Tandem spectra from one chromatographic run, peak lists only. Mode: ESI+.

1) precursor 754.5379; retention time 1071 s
379.172	5
450.152	27
468.272	36
470.098	8
474.308	12
476.128	60
492.104	12
494.213	85
500.166	100
502.211	32
518.157	24
520.142	10
522.289	8
526.227	27
545.915	12
571.126	18
613.232	6
667.882	6
678.126	4
732.856	13

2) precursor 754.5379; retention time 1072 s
367.185	5
416.254	6
417.196	6
448.458	4
450.216	31
468.188	39
471.955	17
474.312	15
476.157	76
477.335	5
490.450	5
493.696	25
494.348	40
500.131	100
502.169	20
503.669	10
517.336	13
518.173	37
519.481	16
522.164	5
526.051	46
571.074	31
611.917	4
613.091	14
624.570	6
695.039	10
735.822	17

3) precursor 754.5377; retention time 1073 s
311.095	4
419.735	5
450.138	28
468.285	34
474.155	20
476.235	39
479.905	5
485.076	4
492.169	8
493.978	57
497.808	6
500.229	100
502.096	31
504.394	6
517.763	15
518.474	12
519.725	7
520.240	8
526.284	52
544.266	15
571.409	16
612.766	13
613.362	43
633.174	7
695.333	13
719.587	6
731.310	7

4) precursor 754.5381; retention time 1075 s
311.107	6
391.177	15
443.983	6
450.125	31
454.396	7
468.123	58
474.237	17
476.221	88
478.328	11
488.203	8
492.257	5
493.708	8
494.256	100
500.187	58
518.263	15
522.213	8
526.257	53
571.017	34
613.196	18
694.190	21
695.076	17

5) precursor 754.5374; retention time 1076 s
285.339	16
311.220	8
339.241	5
393.873	5
427.315	5
448.045	8
450.055	48
468.098	49
472.214	11
474.291	7
476.177	62
478.327	5
490.034	13
493.369	6
494.158	56
495.854	5
496.400	12
500.111	100
502.344	26
518.163	35
520.142	8
526.140	85
544.157	13
571.193	14
608.194	10
609.331	8
613.282	49
623.587	5
693.610	16
694.319	21
695.158	27
736.068	7

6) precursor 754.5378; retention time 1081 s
346.217	6
364.342	6
393.867	6
412.299	4
448.140	4
450.218	29
468.051	35
476.036	39
493.480	6
494.166	87
498.385	12
500.231	89
515.706	5
517.675	9
518.249	14
526.069	67
543.856	10
570.261	24
571.290	20
612.393	9
613.185	17
694.137	100
695.188	75
709.183	9
735.757	6

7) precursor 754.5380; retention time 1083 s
311.300	5
450.136	33
468.033	27
476.118	28
494.158	25
497.307	4
500.139	55
518.191	9
526.183	26
559.012	5
569.294	7
570.428	11
571.222	11
613.284	12
693.357	21
694.181	100
695.133	58
711.064	4

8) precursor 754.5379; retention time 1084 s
364.187	8
390.018	4
450.170	7
468.039	36
474.291	6
475.982	27
476.579	10
494.099	45
498.755	5
500.203	71
517.996	21
520.402	5
522.178	5
526.187	32
528.384	9
569.102	5
570.399	32
571.311	9
613.048	12
693.069	4
694.041	100
694.596	13
695.173	53

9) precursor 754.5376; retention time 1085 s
311.678	4
378.345	5
450.088	15
468.094	53
474.081	8
476.153	30
489.973	7
492.414	5
494.116	95
500.186	100
512.249	5
517.663	10
518.321	7
520.003	11
526.247	53
544.100	6
546.203	5
570.147	7
571.185	17
613.025	19
613.689	7
693.215	9
693.982	94
694.522	77
695.201	83

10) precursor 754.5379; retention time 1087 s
266.136	7
311.367	11
449.973	26
468.209	33
469.470	5
476.017	31
485.322	4
494.096	58
498.057	5
498.903	9
500.162	77
517.719	8
518.305	22
526.115	49
569.836	18
571.104	14
613.535	18
622.485	22
693.154	6
693.877	16
694.387	100
695.192	61
737.360	4

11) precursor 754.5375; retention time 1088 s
365.061	5
450.403	5
468.275	14
476.265	19
494.226	18
500.118	51
518.149	16
526.247	24
543.756	4
544.267	5
569.340	4
570.466	8
571.214	10
693.891	25
694.984	100
695.803	7

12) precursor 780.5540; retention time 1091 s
311.086	6
389.047	5
442.157	5
450.253	7
476.105	59
494.233	85
499.845	8
502.263	10
520.037	11
526.143	100
526.779	5
544.135	11
552.164	32
593.309	5
594.404	4
597.165	13
599.860	5
605.307	4
606.190	7
621.472	5
639.080	27
639.626	17
737.188	6
742.367	4
762.435	11

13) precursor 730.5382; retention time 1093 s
419.816	8
448.156	5
476.138	100
494.089	73
504.050	9
522.231	9
547.301	11
712.186	7

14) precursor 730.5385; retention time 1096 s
476.113	100
494.043	59
504.236	7
522.216	6
547.374	19

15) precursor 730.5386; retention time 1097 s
449.975	5
476.121	100
493.663	7
494.183	62
522.305	16
547.171	10

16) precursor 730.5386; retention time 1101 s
476.119	100
494.149	76
520.311	7
522.089	6
547.172	10

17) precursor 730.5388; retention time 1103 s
448.292	5
450.093	9
476.094	100
493.470	5
494.172	36
504.413	4
519.946	12
522.139	5
547.294	7

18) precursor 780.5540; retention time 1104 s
393.340	4
450.223	7
468.160	7
476.134	73
494.231	35
500.115	12
520.257	5
526.207	100
528.071	5
544.037	17
552.300	8
596.984	8
638.448	4
639.203	21
675.397	6
699.749	4
721.487	6

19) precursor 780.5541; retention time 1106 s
310.828	14
341.419	6
403.031	5
450.109	16
476.184	40
494.057	53
500.187	18
518.211	5
520.238	7
526.177	100
528.127	15
544.107	53
552.344	18
606.533	6
639.192	7
650.047	11
663.207	5
693.172	10
721.051	21
734.197	12
743.336	5

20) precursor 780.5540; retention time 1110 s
474.236	8
476.148	42
478.064	5
494.149	88
500.271	7
502.204	9
517.914	9
520.164	14
526.148	100
538.142	6
544.166	24
552.178	12
570.201	4
639.233	22
699.323	6
718.902	16
760.955	4
762.128	7

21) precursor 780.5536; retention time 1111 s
237.152	12
243.127	9
259.257	14
450.032	5
468.410	14
476.358	46
494.145	100
500.380	28
504.323	18
520.365	17
526.339	67
544.196	6
552.242	37
597.130	24
600.418	12
720.198	6
721.791	5
749.446	19
762.349	15

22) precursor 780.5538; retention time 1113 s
311.306	7
350.284	4
411.237	7
450.299	14
474.252	6
476.131	40
494.110	60
494.688	5
499.766	6
504.236	5
520.093	11
526.177	100
528.051	5
544.149	8
546.258	6
552.230	12
595.906	11
597.239	12
623.153	5
639.053	13
762.382	7

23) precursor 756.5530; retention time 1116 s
315.055	7
399.914	5
448.316	5
449.896	6
473.909	8
476.229	100
494.062	66
502.154	78
520.147	91
547.951	8
573.151	12
615.150	11
696.970	6

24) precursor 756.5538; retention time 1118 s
366.776	5
450.330	8
469.024	5
474.243	4
476.192	100
493.709	4
494.221	45
502.163	95
520.090	78
571.542	5
573.306	18
615.222	7
642.915	7
669.210	7
697.064	4

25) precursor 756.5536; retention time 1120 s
468.887	9
476.282	83
494.062	76
502.102	100
504.094	4
520.123	84
522.388	4
548.308	8
573.219	17
614.998	12
696.066	14

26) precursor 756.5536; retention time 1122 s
475.535	6
476.193	100
492.113	7
494.140	36
502.009	82
520.144	78
573.325	24
615.149	8
738.009	6

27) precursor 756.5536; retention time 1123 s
442.972	8
474.190	5
476.118	88
494.180	49
502.114	100
519.541	6
520.230	85
572.890	4
573.442	9
615.293	16
695.374	5

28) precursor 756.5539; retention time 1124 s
446.275	5
474.238	12
476.181	74
494.154	42
502.134	100
504.319	7
519.569	11
520.148	69
573.255	19
615.206	6
696.694	7
697.461	6
738.365	4

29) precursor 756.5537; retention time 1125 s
469.410	9
474.132	4
475.696	10
476.244	100
492.129	14
494.131	75
502.131	100
504.050	13
519.991	89
520.553	14
522.219	6
573.260	22
696.135	10

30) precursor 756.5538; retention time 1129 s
474.133	11
476.157	100
494.099	25
502.113	66
504.274	14
520.076	43
520.628	5
573.161	21

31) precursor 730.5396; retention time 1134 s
310.799	7
450.139	22
466.074	10
467.891	9
473.710	4
474.316	5
475.661	18
476.178	100
478.387	5
494.028	98
496.030	9
502.147	13
503.969	7
520.131	10
522.285	8
547.128	21

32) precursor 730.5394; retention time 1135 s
448.138	25
450.131	12
468.225	7
474.033	8
476.143	98
478.352	11
494.082	100
520.447	5
547.194	21

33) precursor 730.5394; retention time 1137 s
450.097	13
468.015	7
473.981	11
476.074	100
492.031	8
494.263	60
496.137	10
502.277	13
520.132	5
547.144	14

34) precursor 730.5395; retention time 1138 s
449.963	6
473.993	11
476.176	100
478.151	6
492.025	5
494.085	67
501.753	4
520.270	6
547.447	14

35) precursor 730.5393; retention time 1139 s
450.139	21
466.028	11
468.049	10
474.126	7
476.076	100
492.074	4
494.092	71
496.077	7
502.002	6
522.140	8
547.388	10

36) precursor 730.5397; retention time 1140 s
311.185	5
448.065	4
450.104	19
476.121	100
494.074	41
495.998	8
502.152	9
520.254	4
522.140	8
547.130	6

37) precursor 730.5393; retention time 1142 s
311.156	5
449.868	8
466.223	11
468.094	10
474.247	5
475.745	19
476.247	100
477.855	4
494.096	75
502.194	13
520.128	5
522.167	7
547.378	4

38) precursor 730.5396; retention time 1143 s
256.724	6
450.171	6
467.847	11
476.210	92
494.164	100
496.056	17
501.595	9
502.260	26
504.452	15
520.405	14
521.940	6
547.252	5

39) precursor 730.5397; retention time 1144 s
447.951	7
450.091	8
468.124	5
476.206	63
478.054	9
478.653	6
492.154	5
494.129	100
496.159	9
502.128	7
521.904	10
547.002	13

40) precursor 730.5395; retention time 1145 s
419.729	9
448.428	7
450.173	15
466.314	7
474.143	4
476.129	100
492.310	5
494.038	69
496.148	8
502.346	4
520.247	9
522.177	6
547.275	10

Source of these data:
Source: Homo sapiens
Preparation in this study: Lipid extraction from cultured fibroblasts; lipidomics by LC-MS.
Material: fibroblast cells
Treatment: human cytomegalovirus infection
Data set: MetaboLights MTBLS652 - GNPS Infection-Induced Peroxisome Biogenesis Is a Metabolic Strategy for Herpesvirus Replication
